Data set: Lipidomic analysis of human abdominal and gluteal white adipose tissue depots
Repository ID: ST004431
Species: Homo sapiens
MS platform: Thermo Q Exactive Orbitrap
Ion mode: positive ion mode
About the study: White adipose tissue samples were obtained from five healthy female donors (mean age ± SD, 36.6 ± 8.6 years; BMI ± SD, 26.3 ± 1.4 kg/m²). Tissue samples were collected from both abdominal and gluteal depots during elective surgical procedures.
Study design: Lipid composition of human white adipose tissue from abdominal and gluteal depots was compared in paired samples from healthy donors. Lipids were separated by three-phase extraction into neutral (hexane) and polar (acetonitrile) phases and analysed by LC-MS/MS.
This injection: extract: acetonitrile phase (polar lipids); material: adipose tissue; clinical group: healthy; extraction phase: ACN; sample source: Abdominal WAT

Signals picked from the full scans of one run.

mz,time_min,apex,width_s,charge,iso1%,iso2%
368.8834,3.26,1.1e5,99,-,-,-
359.3720,3.26,6.7e4,56,-,-,-
368.2206,3.26,6.2e4,51,-,-,-
277.1288,3.26,5.4e4,123,-,-,-
659.2888,3.26,5.3e4,30,-,-,-
419.2480,3.26,4.7e4,16,-,-,-
527.3687,3.26,4.4e4,14,-,-,-
289.2742,3.30,3.4e5,38,1,28,-
412.3065,3.30,2.4e5,14,-,-,-
385.2106,3.30,1.7e5,118,-,-,-
306.3006,3.30,1.3e5,38,-,-,-
430.3900,3.35,5.0e5,13,-,-,-
372.3476,3.35,2.5e5,22,-,-,-
583.3784,3.35,1.1e5,32,-,-,-
640.8959,3.35,1.0e5,99,-,-,-
404.3011,3.39,5.4e5,16,-,-,-
454.2931,3.39,4.4e5,16,-,-,-
836.5052,3.44,6.4e5,13,1,39,-
855.3987,3.44,4.7e5,8,-,-,-
442.7912,3.44,2.1e5,13,-,-,-
285.3352,3.44,2.0e5,115,-,-,-
255.2321,3.44,1.6e5,21,-,-,-
340.3580,3.44,1.4e5,13,-,-,-
260.1578,3.44,1.2e5,30,-,-,-
275.2584,3.48,5.2e5,13,-,-,-
839.3731,3.48,5.0e5,11,-,-,-
777.3842,3.48,4.2e5,11,-,-,-
760.5792,3.48,3.3e5,16,-,-,-
443.3354,3.48,3.1e5,11,-,-,-
395.3654,3.48,3.0e5,72,-,-,-
861.3517,3.48,2.8e5,11,-,-,-
300.2018,3.48,2.6e5,13,-,-,-
480.3089,3.52,4.7e5,11,-,-,-
375.3227,3.52,2.9e5,198,1,21,-
466.4112,3.52,1.8e5,16,-,-,-
492.8856,3.52,1.4e5,456,-,-,-
581.4008,3.52,1.3e5,21,-,-,-
304.8961,3.52,8.7e4,225,-,-,-
333.3346,3.52,6.4e4,21,-,-,-
287.1493,3.52,6.2e4,168,-,-,-
252.2174,3.52,6.0e4,48,-,-,-
421.3529,3.57,2.9e5,16,-,-,-
377.3269,3.61,5.4e5,16,1,23,-
682.3646,3.61,5.1e5,43,1,36,-
360.3115,3.61,3.7e5,11,-,-,-
637.3064,3.61,3.2e5,43,1,34,-
284.8705,3.61,1.8e5,432,-,-,-
332.2800,3.61,1.6e5,11,-,-,-
371.3279,3.61,8.0e4,80,-,-,-
379.8569,3.61,6.9e4,59,-,-,-
418.8807,3.61,5.1e4,24,-,-,-
337.2354,3.66,4.0e5,11,-,-,-
378.3585,3.66,1.6e5,62,-,-,-
422.3851,3.66,1.5e5,16,-,-,-
429.2624,3.66,9.8e4,70,-,-,-
659.2891,3.66,9.6e4,107,-,-,-
373.9007,3.66,7.3e4,96,-,-,-
350.8932,3.66,5.7e4,37,-,-,-
453.8619,3.66,5.6e4,16,-,-,-
499.0803,3.66,5.5e4,43,-,-,-
564.3600,3.66,5.4e4,21,-,-,-
308.2801,3.66,5.2e4,13,-,-,-
351.3308,3.70,1.2e5,21,-,-,-
430.8547,3.70,7.2e4,99,-,-,-
395.2892,3.70,7.0e4,80,-,-,-
513.4193,3.70,6.3e4,112,-,-,-
728.4506,3.75,3.4e5,13,-,-,-
494.4215,3.75,2.3e5,8,-,-,-
441.8885,3.75,8.0e4,208,-,-,-
334.3040,3.75,6.6e4,13,-,-,-
307.1909,3.75,5.1e4,16,-,-,-
362.8667,3.79,1.3e5,141,-,-,-
311.2952,3.79,8.1e4,67,-,-,-
790.5894,3.79,6.0e4,43,-,-,-
598.4456,3.79,5.3e4,67,-,-,-
629.5559,3.79,4.7e4,32,-,-,-
285.2432,3.79,4.7e4,62,-,-,-
295.2126,3.79,4.6e4,19,-,-,-
471.4534,3.83,5.2e5,13,1,29,-
506.3620,3.83,5.0e5,11,1,27,-
313.3666,3.83,1.3e5,230,-,-,-
697.4396,3.83,9.2e4,21,-,-,-
703.5413,3.83,4.8e4,16,-,-,-
572.4895,3.83,4.6e4,16,-,-,-
447.8446,3.83,4.3e4,16,-,-,-
390.3131,3.88,1.8e5,11,-,-,-
412.2963,3.88,1.3e5,11,-,-,-
338.3426,3.88,1.0e5,70,-,-,-
414.8684,3.88,8.7e4,285,-,-,-
427.2661,3.88,7.8e4,35,-,-,-
470.3513,3.88,6.8e4,37,2,65,-
363.1723,3.88,4.5e4,27,-,-,-
510.3571,3.93,1.6e5,16,-,-,-
356.3534,3.93,8.6e4,70,-,-,-
484.4377,3.97,8.3e4,19,-,-,-
342.3009,3.97,6.8e4,96,-,-,-
482.8563,3.97,5.9e4,51,-,-,-
370.2957,3.97,4.5e4,37,-,-,-
464.3157,4.01,2.9e5,11,-,-,-
483.3448,4.01,2.7e5,13,1,25,-
